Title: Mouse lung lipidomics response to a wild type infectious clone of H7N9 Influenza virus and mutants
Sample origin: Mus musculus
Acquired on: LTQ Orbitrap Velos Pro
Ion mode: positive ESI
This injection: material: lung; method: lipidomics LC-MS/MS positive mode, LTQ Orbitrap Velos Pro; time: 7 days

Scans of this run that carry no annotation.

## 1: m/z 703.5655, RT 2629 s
pic 183.9982 / 1.00; pic 184.9900 / 0.27; pic 685.6334 / 0.15; pic 185.9710 / 0.13

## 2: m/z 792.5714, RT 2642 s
pic 575.5149 / 1.00; pic 607.5862 / 0.32; pic 651.5757 / 0.17; pic 437.1671 / 0.08; pic 606.6349 / 0.06; pic 774.4153 / 0.06; pic 605.6882 / 0.05; pic 576.4292 / 0.03

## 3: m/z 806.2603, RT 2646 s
pic 743.1038 / 1.00; pic 505.1883 / 0.94; pic 724.5978 / 0.89; pic 621.7201 / 0.68; pic 788.6165 / 0.61; pic 431.1075 / 0.51; pic 429.0932 / 0.41; pic 723.6942 / 0.40; pic 504.1417 / 0.39; pic 503.0307 / 0.38; pic 281.0450 / 0.37; pic 371.1625 / 0.35; pic 372.0954 / 0.34; pic 373.1471 / 0.32; pic 283.0215 / 0.31; pic 445.1748 / 0.30; pic 447.1584 / 0.30; pic 787.6774 / 0.28

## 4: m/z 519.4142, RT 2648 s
pic 501.4568 / 1.00; pic 500.5930 / 0.67; pic 474.3632 / 0.40; pic 503.1898 / 0.28; pic 502.4278 / 0.17; pic 456.2734 / 0.17; pic 415.1008 / 0.13; pic 281.1093 / 0.12; pic 473.5270 / 0.11; pic 483.3718 / 0.09; pic 459.2809 / 0.09; pic 325.1800 / 0.08; pic 475.2687 / 0.06; pic 443.2823 / 0.05; pic 262.3272 / 0.05; pic 442.4760 / 0.05; pic 491.4792 / 0.04; pic 389.3334 / 0.04

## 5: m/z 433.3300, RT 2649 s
pic 289.0382 / 1.00; pic 275.0641 / 0.96; pic 127.0149 / 0.59; pic 141.0305 / 0.59; pic 320.8819 / 0.45; pic 322.8420 / 0.39; pic 85.0992 / 0.29; pic 293.1408 / 0.26; pic 307.2222 / 0.25; pic 148.9402 / 0.21; pic 415.3818 / 0.17; pic 99.0344 / 0.15; pic 318.9587 / 0.07; pic 345.0874 / 0.04; pic 416.2306 / 0.04; pic 388.1977 / 0.04; pic 210.8999 / 0.04; pic 323.8710 / 0.04

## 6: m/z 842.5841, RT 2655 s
pic 657.6067 / 1.00; pic 625.5465 / 0.42; pic 723.5312 / 0.18; pic 824.5817 / 0.13; pic 656.6951 / 0.13; pic 655.6091 / 0.10; pic 518.5643 / 0.10; pic 262.2344 / 0.09; pic 500.5439 / 0.09; pic 842.5925 / 0.09; pic 768.5299 / 0.05; pic 783.5793 / 0.05; pic 724.6632 / 0.04

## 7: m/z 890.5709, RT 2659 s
pic 585.6113 / 1.00; pic 705.7158 / 0.23; pic 845.6282 / 0.21; pic 872.6144 / 0.19; pic 745.5925 / 0.10; pic 287.1036 / 0.10; pic 723.6521 / 0.09; pic 832.6178 / 0.08; pic 830.5206 / 0.07; pic 803.6917 / 0.07; pic 805.6359 / 0.07; pic 871.8495 / 0.07; pic 591.7609 / 0.06; pic 873.8944 / 0.06; pic 854.7566 / 0.06; pic 808.6699 / 0.05; pic 649.9648 / 0.05; pic 750.6851 / 0.04

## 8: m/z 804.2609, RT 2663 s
pic 503.0952 / 1.00; pic 183.9987 / 0.85; pic 429.0855 / 0.72; pic 741.1453 / 0.64; pic 371.0834 / 0.61; pic 445.2219 / 0.56; pic 281.0228 / 0.45; pic 355.0684 / 0.44; pic 519.2652 / 0.25; pic 619.5656 / 0.22; pic 297.0369 / 0.17; pic 786.6523 / 0.17; pic 717.5491 / 0.14; pic 663.6062 / 0.14; pic 341.0978 / 0.12; pic 267.0236 / 0.11; pic 389.0200 / 0.09; pic 222.9712 / 0.08

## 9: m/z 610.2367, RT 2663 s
pic 184.0730 / 1.00; pic 355.0694 / 0.90; pic 104.1069 / 0.45; pic 285.0095 / 0.41; pic 221.0837 / 0.27; pic 149.0448 / 0.19; pic 185.0766 / 0.18; pic 299.0611 / 0.18; pic 281.0509 / 0.16; pic 239.0945 / 0.12; pic 105.1104 / 0.10; pic 400.9848 / 0.10; pic 415.0361 / 0.10; pic 591.4562 / 0.06; pic 266.9989 / 0.06; pic 186.0774 / 0.05; pic 418.9917 / 0.05; pic 237.0788 / 0.05

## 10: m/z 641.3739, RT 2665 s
pic 194.9828 / 1.00; pic 623.5359 / 0.21; pic 517.5526 / 0.15; pic 456.3371 / 0.13; pic 581.5032 / 0.09; pic 624.4448 / 0.08; pic 622.6981 / 0.08; pic 583.6033 / 0.08; pic 335.3428 / 0.06; pic 560.6520 / 0.06; pic 296.9948 / 0.06; pic 578.5971 / 0.05; pic 577.4852 / 0.04; pic 596.3236 / 0.04; pic 553.3384 / 0.04; pic 495.3818 / 0.04; pic 599.4492 / 0.04; pic 564.4995 / 0.03

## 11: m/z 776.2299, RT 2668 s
pic 741.1195 / 1.00; pic 503.1216 / 0.46; pic 445.1216 / 0.31; pic 429.0824 / 0.28; pic 717.4216 / 0.27; pic 371.0354 / 0.26; pic 281.0611 / 0.18; pic 183.9675 / 0.17; pic 355.0728 / 0.16; pic 519.1429 / 0.13; pic 758.5751 / 0.12; pic 591.6445 / 0.10; pic 635.6458 / 0.06; pic 757.6053 / 0.06; pic 593.4908 / 0.06; pic 297.1133 / 0.05; pic 341.0336 / 0.05; pic 389.1246 / 0.05

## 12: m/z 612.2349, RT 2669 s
pic 357.0497 / 1.00; pic 535.2128 / 0.63; pic 355.0420 / 0.46; pic 356.0237 / 0.37; pic 595.2991 / 0.26; pic 594.5892 / 0.16; pic 593.6388 / 0.15; pic 373.1402 / 0.12; pic 281.0413 / 0.12; pic 567.3427 / 0.10; pic 549.4683 / 0.10; pic 236.9358 / 0.09; pic 579.1425 / 0.09; pic 283.1072 / 0.06; pic 307.2457 / 0.05; pic 371.0804 / 0.05; pic 239.2771 / 0.05; pic 534.2012 / 0.05

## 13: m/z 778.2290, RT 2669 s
pic 184.0177 / 1.00; pic 743.1244 / 0.57; pic 418.2997 / 0.55; pic 760.5886 / 0.41; pic 361.2593 / 0.27; pic 505.2205 / 0.20; pic 718.5834 / 0.12; pic 357.1231 / 0.10; pic 281.0707 / 0.09; pic 504.1078 / 0.09; pic 447.1474 / 0.08; pic 431.1712 / 0.07; pic 373.1233 / 0.06; pic 503.2275 / 0.05; pic 446.0914 / 0.05; pic 759.7122 / 0.05; pic 583.6500 / 0.05; pic 520.1166 / 0.05

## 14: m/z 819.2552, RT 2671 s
pic 601.5961 / 1.00; pic 602.5956 / 0.96; pic 463.2521 / 0.37; pic 575.5273 / 0.17; pic 634.6964 / 0.16; pic 633.5931 / 0.13; pic 647.6787 / 0.11; pic 801.6635 / 0.08; pic 677.7239 / 0.08; pic 548.2382 / 0.07; pic 800.8164 / 0.07; pic 759.6196 / 0.05; pic 481.3030 / 0.05; pic 773.5182 / 0.04; pic 776.6239 / 0.04; pic 775.5879 / 0.04; pic 549.3007 / 0.03

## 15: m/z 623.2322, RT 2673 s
pic 577.6055 / 1.00; pic 567.3925 / 0.94; pic 372.1477 / 0.79; pic 605.5409 / 0.79; pic 604.7701 / 0.56; pic 371.0992 / 0.53; pic 565.4087 / 0.45; pic 578.6376 / 0.33; pic 511.3428 / 0.33; pic 313.3470 / 0.32; pic 606.3564 / 0.31; pic 563.3258 / 0.28; pic 535.2429 / 0.26; pic 445.4341 / 0.24; pic 337.2668 / 0.24; pic 549.4398 / 0.24; pic 217.1287 / 0.23; pic 267.2360 / 0.21

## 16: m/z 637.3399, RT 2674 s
pic 431.1817 / 1.00; pic 375.1165 / 0.42; pic 581.3148 / 0.13; pic 367.2023 / 0.13; pic 353.1919 / 0.07; pic 432.1255 / 0.07; pic 311.2397 / 0.05; pic 417.1797 / 0.05; pic 385.2037 / 0.04; pic 337.2835 / 0.03; pic 281.1046 / 0.03; pic 376.0731 / 0.03

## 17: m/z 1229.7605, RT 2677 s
pic 938.7668 / 1.00; pic 540.9985 / 0.46; pic 1173.5900 / 0.45; pic 1113.8036 / 0.44; pic 973.5649 / 0.41; pic 984.5863 / 0.40; pic 831.8549 / 0.36; pic 519.2559 / 0.30; pic 1141.8927 / 0.27; pic 1099.9708 / 0.21; pic 757.6614 / 0.16; pic 587.3928 / 0.15; pic 1106.5728 / 0.15; pic 791.8651 / 0.14; pic 1170.5077 / 0.14; pic 749.5056 / 0.13; pic 626.6053 / 0.12; pic 793.6816 / 0.12

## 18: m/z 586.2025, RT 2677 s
pic 239.0754 / 1.00; pic 237.0787 / 0.67; pic 238.0792 / 0.40; pic 240.0765 / 0.22; pic 241.0721 / 0.18; pic 313.0947 / 0.06; pic 315.0949 / 0.03

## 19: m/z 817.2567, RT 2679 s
pic 184.0731 / 1.00; pic 198.9738 / 0.40; pic 185.0768 / 0.08; pic 216.9839 / 0.04; pic 195.0027 / 0.03

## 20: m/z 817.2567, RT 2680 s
pic 632.5846 / 1.00; pic 631.6775 / 0.45; pic 799.6342 / 0.42; pic 184.0671 / 0.40; pic 688.4878 / 0.37; pic 600.6108 / 0.28; pic 798.7373 / 0.27; pic 526.3112 / 0.20; pic 219.1134 / 0.19; pic 599.5394 / 0.19; pic 757.6135 / 0.18; pic 645.6130 / 0.15; pic 772.6119 / 0.15; pic 470.3257 / 0.14; pic 198.9696 / 0.14; pic 759.5969 / 0.12; pic 756.7653 / 0.12; pic 744.5621 / 0.12

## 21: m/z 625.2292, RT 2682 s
pic 339.2984 / 1.00; pic 341.3293 / 0.31; pic 430.2188 / 0.16; pic 520.2007 / 0.08; pic 269.2520 / 0.07; pic 429.0930 / 0.05; pic 607.5834 / 0.05; pic 203.2251 / 0.04; pic 569.4443 / 0.04; pic 393.3863 / 0.04; pic 561.5659 / 0.04; pic 340.2845 / 0.03; pic 313.3039 / 0.03

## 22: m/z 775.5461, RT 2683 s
pic 339.3307 / 1.00; pic 184.0233 / 0.98; pic 757.6390 / 0.75; pic 717.5803 / 0.34; pic 758.6166 / 0.20; pic 739.6154 / 0.15; pic 634.6606 / 0.14; pic 603.7169 / 0.14; pic 393.2729 / 0.14; pic 564.5763 / 0.11; pic 730.8080 / 0.11; pic 677.6722 / 0.10; pic 391.3168 / 0.09; pic 645.4706 / 0.09; pic 185.1257 / 0.09; pic 384.3649 / 0.08; pic 589.7657 / 0.08; pic 695.6979 / 0.08

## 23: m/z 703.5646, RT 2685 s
pic 183.9906 / 1.00; pic 184.9823 / 0.32; pic 685.6063 / 0.17; pic 185.9825 / 0.14

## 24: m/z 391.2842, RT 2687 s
pic 148.9450 / 1.00; pic 279.0966 / 0.97; pic 113.0528 / 0.41; pic 166.9731 / 0.24; pic 261.0783 / 0.22; pic 373.3304 / 0.08

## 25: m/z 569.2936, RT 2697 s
pic 457.1690 / 1.00; pic 401.1066 / 0.20; pic 513.2309 / 0.12

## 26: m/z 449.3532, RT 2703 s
pic 291.1255 / 1.00; pic 290.1224 / 0.79; pic 141.0662 / 0.56; pic 142.0768 / 0.49; pic 289.1906 / 0.39; pic 431.3370 / 0.24; pic 309.1646 / 0.20; pic 308.2379 / 0.19; pic 143.0502 / 0.13; pic 99.1022 / 0.13; pic 449.3584 / 0.11; pic 148.9550 / 0.10; pic 100.1079 / 0.09; pic 404.2845 / 0.08; pic 393.1376 / 0.07; pic 149.9629 / 0.07; pic 433.1650 / 0.07; pic 86.0898 / 0.07

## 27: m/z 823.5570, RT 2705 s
pic 305.9800 / 1.00; pic 184.0730 / 0.71; pic 222.0135 / 0.24; pic 341.3046 / 0.11; pic 104.1069 / 0.11; pic 646.4559 / 0.09; pic 185.0765 / 0.07; pic 206.0547 / 0.06; pic 120.9662 / 0.06; pic 311.2349 / 0.04; pic 385.2718 / 0.04; pic 146.9812 / 0.04; pic 538.4595 / 0.03; pic 638.5232 / 0.03

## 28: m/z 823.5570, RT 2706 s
pic 805.5573 / 1.00; pic 305.9518 / 0.66; pic 638.5912 / 0.60; pic 787.5319 / 0.23; pic 385.3190 / 0.20; pic 806.5710 / 0.17; pic 341.4094 / 0.16; pic 183.9909 / 0.13; pic 764.5444 / 0.12; pic 222.0646 / 0.11; pic 722.6288 / 0.10; pic 765.5908 / 0.10; pic 763.5984 / 0.09; pic 760.8364 / 0.08; pic 637.5923 / 0.08; pic 651.7507 / 0.08; pic 705.6897 / 0.07; pic 307.0026 / 0.06

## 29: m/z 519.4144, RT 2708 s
pic 501.4605 / 1.00; pic 500.5598 / 0.91; pic 503.2672 / 0.30; pic 415.0651 / 0.23; pic 474.3932 / 0.23; pic 502.5220 / 0.16; pic 281.0901 / 0.09; pic 416.1228 / 0.08; pic 280.2639 / 0.07; pic 461.3763 / 0.07; pic 456.2738 / 0.06; pic 311.0948 / 0.05; pic 457.5005 / 0.05; pic 392.1771 / 0.04; pic 343.0581 / 0.04; pic 446.5197 / 0.04; pic 420.2134 / 0.04; pic 390.2380 / 0.04

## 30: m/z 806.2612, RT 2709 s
pic 184.0420 / 1.00; pic 788.6216 / 0.24; pic 607.5627 / 0.22; pic 621.6282 / 0.18; pic 184.9906 / 0.17; pic 589.6648 / 0.16; pic 743.3135 / 0.14; pic 787.6847 / 0.13; pic 341.3820 / 0.12; pic 505.1421 / 0.09; pic 385.3308 / 0.07; pic 533.5933 / 0.06; pic 723.6285 / 0.06; pic 371.2200 / 0.06; pic 521.2296 / 0.05; pic 724.6475 / 0.05; pic 719.5779 / 0.05; pic 429.1530 / 0.05

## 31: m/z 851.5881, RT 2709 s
pic 102.0549 / 1.00; pic 184.0726 / 0.39; pic 819.4767 / 0.17; pic 243.9944 / 0.13; pic 279.2679 / 0.09; pic 668.5936 / 0.09; pic 793.4763 / 0.08; pic 297.1508 / 0.05; pic 121.1006 / 0.05; pic 515.5381 / 0.05; pic 766.2468 / 0.05; pic 278.2883 / 0.05; pic 727.0209 / 0.05; pic 682.9496 / 0.05; pic 702.6213 / 0.05; pic 200.0534 / 0.04; pic 116.9210 / 0.04; pic 123.9174 / 0.04

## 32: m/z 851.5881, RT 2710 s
pic 607.4718 / 1.00; pic 324.2217 / 0.29; pic 566.2356 / 0.27; pic 806.5332 / 0.24; pic 385.2411 / 0.17; pic 496.2227 / 0.07; pic 792.5741 / 0.06; pic 833.5474 / 0.04

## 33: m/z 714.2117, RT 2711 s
pic 577.5264 / 1.00; pic 393.1783 / 0.68; pic 578.5677 / 0.55; pic 371.0662 / 0.55; pic 375.2026 / 0.51; pic 669.3022 / 0.50; pic 355.0414 / 0.42; pic 265.1944 / 0.40; pic 154.8940 / 0.33; pic 210.9812 / 0.30; pic 449.2650 / 0.25; pic 303.2118 / 0.23; pic 419.2122 / 0.20; pic 321.2712 / 0.16; pic 376.2257 / 0.15; pic 475.3387 / 0.14; pic 285.2580 / 0.13; pic 696.5518 / 0.12

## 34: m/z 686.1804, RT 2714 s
pic 355.0696 / 1.00; pic 285.0096 / 0.35; pic 223.0636 / 0.25; pic 299.0617 / 0.24; pic 359.0282 / 0.19; pic 281.0509 / 0.18; pic 341.0172 / 0.12; pic 225.0426 / 0.11; pic 429.0896 / 0.09; pic 361.0263 / 0.08; pic 184.0730 / 0.07; pic 357.0680 / 0.06; pic 149.0448 / 0.06; pic 343.0155 / 0.06; pic 266.9984 / 0.05; pic 221.0842 / 0.05; pic 431.0847 / 0.03; pic 371.1018 / 0.03

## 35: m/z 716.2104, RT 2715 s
pic 184.0730 / 1.00; pic 155.0100 / 0.12; pic 211.0379 / 0.03; pic 125.0017 / 0.03

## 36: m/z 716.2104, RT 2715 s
pic 184.0063 / 1.00; pic 373.0697 / 0.39; pic 357.1395 / 0.32; pic 371.1083 / 0.31; pic 698.5449 / 0.24; pic 372.1188 / 0.21; pic 355.1447 / 0.16; pic 657.6389 / 0.15; pic 697.6486 / 0.14; pic 699.4976 / 0.13; pic 575.5809 / 0.12; pic 356.1514 / 0.11; pic 609.3801 / 0.09; pic 579.7290 / 0.09; pic 653.1406 / 0.08; pic 154.9600 / 0.08; pic 503.0707 / 0.06; pic 580.7281 / 0.05

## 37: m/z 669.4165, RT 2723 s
pic 564.1105 / 1.00; pic 504.1577 / 0.70; pic 432.1128 / 0.53; pic 613.3325 / 0.42; pic 431.0150 / 0.36; pic 624.4822 / 0.31; pic 562.9440 / 0.24; pic 522.1052 / 0.18; pic 651.5601 / 0.18; pic 503.2259 / 0.15; pic 611.3792 / 0.13; pic 623.8661 / 0.13; pic 416.1291 / 0.11; pic 571.5521 / 0.11; pic 399.3141 / 0.08; pic 575.4756 / 0.07; pic 506.1413 / 0.07; pic 606.4974 / 0.07

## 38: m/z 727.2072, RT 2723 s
pic 146.9816 / 1.00; pic 184.0731 / 0.62; pic 543.4367 / 0.33; pic 544.4393 / 0.33; pic 521.4549 / 0.25; pic 522.4583 / 0.25; pic 668.4324 / 0.09; pic 667.4214 / 0.07; pic 607.5615 / 0.05; pic 185.0768 / 0.04; pic 120.9663 / 0.04

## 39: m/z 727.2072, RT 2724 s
pic 667.4052 / 1.00; pic 668.4900 / 0.68; pic 543.4990 / 0.15; pic 629.5629 / 0.12; pic 184.0406 / 0.09; pic 682.5059 / 0.08; pic 544.4843 / 0.06; pic 709.6000 / 0.04

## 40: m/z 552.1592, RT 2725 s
pic 237.0549 / 1.00; pic 503.1105 / 0.24; pic 535.0015 / 0.23; pic 533.6893 / 0.03

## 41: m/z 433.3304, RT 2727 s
pic 289.0722 / 1.00; pic 275.0928 / 0.98; pic 141.0667 / 0.68; pic 127.0496 / 0.57; pic 320.8973 / 0.51; pic 322.8746 / 0.35; pic 85.0708 / 0.34; pic 307.1214 / 0.32; pic 293.1402 / 0.30; pic 148.9774 / 0.17; pic 415.3278 / 0.14; pic 99.1090 / 0.12; pic 319.0757 / 0.08; pic 416.3377 / 0.06; pic 210.8966 / 0.05; pic 370.1946 / 0.05; pic 345.0974 / 0.05; pic 238.8062 / 0.05

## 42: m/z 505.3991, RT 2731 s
pic 460.1860 / 1.00; pic 283.0207 / 0.77; pic 281.0814 / 0.59; pic 487.4581 / 0.53; pic 417.0918 / 0.45; pic 282.1419 / 0.34; pic 488.3662 / 0.23; pic 445.4659 / 0.17; pic 489.1927 / 0.16; pic 442.2965 / 0.11; pic 343.0722 / 0.08; pic 486.4335 / 0.07; pic 221.0944 / 0.07; pic 418.1745 / 0.06; pic 283.9950 / 0.06; pic 406.3634 / 0.06; pic 461.0348 / 0.06; pic 122.9977 / 0.06

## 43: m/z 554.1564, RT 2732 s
pic 237.0789 / 1.00; pic 239.0755 / 0.59; pic 238.0794 / 0.33

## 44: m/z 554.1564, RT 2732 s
pic 237.0393 / 1.00; pic 239.0246 / 0.66; pic 536.9723 / 0.52; pic 505.1096 / 0.49; pic 237.9970 / 0.42; pic 509.4373 / 0.06; pic 535.5463 / 0.05; pic 491.3515 / 0.05

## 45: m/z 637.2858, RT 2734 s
pic 449.1685 / 1.00; pic 581.2615 / 0.33; pic 369.1708 / 0.17; pic 393.1774 / 0.12; pic 525.2994 / 0.11; pic 450.1263 / 0.11; pic 313.0879 / 0.04; pic 367.1550 / 0.04; pic 256.9877 / 0.04; pic 311.1916 / 0.04; pic 279.1068 / 0.04; pic 337.1370 / 0.04

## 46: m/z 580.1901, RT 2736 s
pic 562.4457 / 1.00; pic 535.4746 / 0.70; pic 561.5790 / 0.46; pic 517.4202 / 0.42; pic 237.0399 / 0.27; pic 265.3264 / 0.27; pic 563.4946 / 0.21; pic 266.2731 / 0.20; pic 482.5580 / 0.17; pic 505.4771 / 0.16; pic 184.0402 / 0.13; pic 239.2811 / 0.13; pic 323.3239 / 0.12; pic 267.2428 / 0.12; pic 564.2324 / 0.11; pic 321.1636 / 0.11; pic 449.2829 / 0.10; pic 520.3986 / 0.10

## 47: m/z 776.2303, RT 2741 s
pic 184.0006 / 1.00; pic 741.1343 / 0.78; pic 717.4755 / 0.69; pic 758.6489 / 0.56; pic 503.0987 / 0.35; pic 591.6267 / 0.23; pic 445.2122 / 0.22; pic 757.6389 / 0.20; pic 371.0190 / 0.19; pic 429.1802 / 0.19; pic 281.0707 / 0.16; pic 355.0885 / 0.14; pic 635.6335 / 0.14; pic 390.3905 / 0.12; pic 593.5725 / 0.09; pic 519.2164 / 0.09; pic 496.4374 / 0.07; pic 739.9615 / 0.07

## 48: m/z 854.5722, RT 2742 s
pic 767.5256 / 1.00; pic 669.5509 / 0.98; pic 183.9618 / 0.61; pic 753.4979 / 0.41; pic 836.7104 / 0.37; pic 222.0184 / 0.29; pic 588.3484 / 0.19; pic 796.6486 / 0.15; pic 655.5869 / 0.15; pic 837.5150 / 0.14; pic 791.7684 / 0.12; pic 773.7681 / 0.10; pic 756.6958 / 0.10; pic 610.5074 / 0.08; pic 819.6289 / 0.08; pic 591.3394 / 0.08; pic 809.6897 / 0.07; pic 726.5714 / 0.07

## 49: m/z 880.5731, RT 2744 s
pic 184.0326 / 1.00; pic 793.5833 / 0.52; pic 185.0568 / 0.38; pic 556.5852 / 0.35; pic 575.6518 / 0.15; pic 695.6444 / 0.12; pic 862.7032 / 0.12; pic 822.6539 / 0.09; pic 186.0713 / 0.09; pic 820.7866 / 0.09; pic 287.0702 / 0.06; pic 821.8931 / 0.05; pic 538.7443 / 0.05; pic 570.5393 / 0.04; pic 552.4573 / 0.04; pic 551.4885 / 0.04; pic 863.5972 / 0.04; pic 844.6365 / 0.03

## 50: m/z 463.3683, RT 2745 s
pic 446.1318 / 1.00; pic 290.1163 / 0.51; pic 305.1406 / 0.44; pic 291.1136 / 0.42; pic 141.0531 / 0.40; pic 445.4005 / 0.36; pic 304.1719 / 0.34; pic 155.0983 / 0.32; pic 142.0599 / 0.27; pic 99.0684 / 0.24; pic 156.1641 / 0.24; pic 351.1573 / 0.20; pic 85.0905 / 0.18; pic 308.2325 / 0.17; pic 289.1701 / 0.17; pic 303.3140 / 0.16; pic 309.2729 / 0.13; pic 333.1473 / 0.11

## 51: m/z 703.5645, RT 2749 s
pic 183.9839 / 1.00; pic 185.0292 / 0.36; pic 685.6243 / 0.26; pic 186.0130 / 0.14

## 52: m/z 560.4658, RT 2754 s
pic 461.3438 / 1.00; pic 542.4934 / 0.55; pic 497.4253 / 0.38; pic 515.4912 / 0.25; pic 543.5043 / 0.15; pic 486.4301 / 0.07; pic 358.3550 / 0.07; pic 403.2467 / 0.07; pic 541.5419 / 0.07; pic 502.4684 / 0.07; pic 500.6591 / 0.06; pic 397.3085 / 0.06; pic 430.4257 / 0.06; pic 387.3937 / 0.06; pic 347.3057 / 0.05; pic 510.4132 / 0.05; pic 487.2808 / 0.05; pic 123.0644 / 0.05

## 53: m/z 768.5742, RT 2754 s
pic 551.5027 / 1.00; pic 198.9741 / 0.22; pic 313.2738 / 0.15; pic 239.2369 / 0.09; pic 184.0732 / 0.06; pic 95.0857 / 0.05; pic 109.1013 / 0.04

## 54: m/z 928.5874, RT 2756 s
pic 910.6295 / 1.00; pic 841.5734 / 0.55; pic 868.7373 / 0.47; pic 843.6284 / 0.40; pic 668.7482 / 0.32; pic 870.6268 / 0.28; pic 686.3585 / 0.28; pic 623.5892 / 0.27; pic 911.8879 / 0.22; pic 649.6548 / 0.22; pic 684.5171 / 0.22; pic 892.3036 / 0.20; pic 738.6453 / 0.19; pic 772.7097 / 0.16; pic 621.3764 / 0.16; pic 724.8771 / 0.15; pic 485.5760 / 0.15; pic 566.6351 / 0.14

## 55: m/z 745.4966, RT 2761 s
pic 194.9444 / 1.00; pic 551.5455 / 0.70; pic 573.5027 / 0.48; pic 591.5334 / 0.06; pic 489.3199 / 0.04; pic 184.0725 / 0.03; pic 415.1962 / 0.03

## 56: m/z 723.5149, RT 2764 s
pic 540.4731 / 1.00; pic 184.0729 / 0.52; pic 146.9816 / 0.31; pic 185.0764 / 0.11; pic 500.4832 / 0.06; pic 664.4596 / 0.05; pic 186.0770 / 0.04; pic 95.0861 / 0.04

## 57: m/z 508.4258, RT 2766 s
pic 463.3919 / 1.00; pic 462.4926 / 0.19; pic 445.3312 / 0.12; pic 464.0636 / 0.04; pic 307.2200 / 0.04; pic 490.4246 / 0.03

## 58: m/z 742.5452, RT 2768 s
pic 183.9559 / 1.00; pic 601.5620 / 0.89; pic 697.4364 / 0.82; pic 683.4761 / 0.50; pic 649.5010 / 0.45; pic 724.5942 / 0.28; pic 696.6647 / 0.22; pic 679.4030 / 0.14; pic 661.7390 / 0.13; pic 618.8878 / 0.11; pic 599.5723 / 0.10; pic 725.4395 / 0.10; pic 644.5226 / 0.09; pic 698.3748 / 0.08; pic 684.5269 / 0.07; pic 406.0476 / 0.07; pic 547.5540 / 0.07; pic 645.6693 / 0.06

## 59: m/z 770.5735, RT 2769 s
pic 599.5378 / 1.00; pic 553.5182 / 0.63; pic 552.5620 / 0.20; pic 551.5656 / 0.12; pic 313.2463 / 0.04

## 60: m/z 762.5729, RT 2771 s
pic 621.5712 / 1.00; pic 577.6038 / 0.51; pic 727.0868 / 0.21; pic 184.0198 / 0.13; pic 744.6117 / 0.13; pic 704.6078 / 0.11; pic 505.1401 / 0.06; pic 706.5234 / 0.04; pic 579.2902 / 0.04
